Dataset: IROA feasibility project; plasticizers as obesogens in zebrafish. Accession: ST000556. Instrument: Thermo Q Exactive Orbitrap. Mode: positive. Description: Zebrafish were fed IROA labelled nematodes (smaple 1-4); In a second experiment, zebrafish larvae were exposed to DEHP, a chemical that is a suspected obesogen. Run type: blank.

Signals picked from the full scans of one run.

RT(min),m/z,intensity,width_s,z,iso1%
15.45,165.090,2.0e4,3,-,-
15.45,350.325,6.4e4,3,1,30
15.45,794.600,2.6e4,3,-,-
15.46,333.299,3.7e4,3,-,-
15.46,355.282,3.2e4,4,-,-
15.46,788.611,2.5e4,50,-,-
15.46,228.232,4.9e4,4,1,16
15.46,88.076,1.2e5,4,-,-
15.46,225.090,2.7e4,3,-,-
15.47,112.062,1.9e4,19,-,-
15.48,85.076,1.1e5,2,-,-
15.48,95.060,5.5e4,54,-,-
15.48,90.507,2.7e4,3,-,-
15.49,167.034,4.0e4,4,-,-
15.49,794.606,3.2e4,19,1,51
15.49,399.214,1.6e4,2,-,-
15.49,279.158,1.1e5,4,1,18
15.50,226.097,1.8e4,3,-,-
15.50,251.047,7.5e4,3,1,15
15.50,407.278,6.9e4,3,1,27
15.50,429.261,6.5e4,3,1,29
15.50,363.172,2.1e4,3,-,-
15.51,102.535,2.6e4,6,-,-
15.51,198.861,2.3e4,110,-,-
15.51,235.205,2.1e4,3,-,-
15.51,389.266,1.7e4,3,-,-
15.51,85.076,7.6e4,1,-,-
15.51,138.102,2.8e4,44,-,-
15.51,142.098,2.1e4,81,-,-
15.53,314.268,3.1e4,2,1,29
15.53,685.199,2.6e4,40,-,-
15.53,165.925,2.1e4,61,-,-
15.54,459.244,4.2e4,57,-,-
15.54,684.205,3.7e4,41,-,-
15.54,297.242,2.5e4,4,-,-
15.54,90.526,9.4e4,4,-,-
15.55,94.040,2.8e4,23,-,-
15.55,145.051,1.6e4,4,-,-
15.55,107.060,2.0e4,12,-,-
15.56,139.097,1.8e4,12,-,-
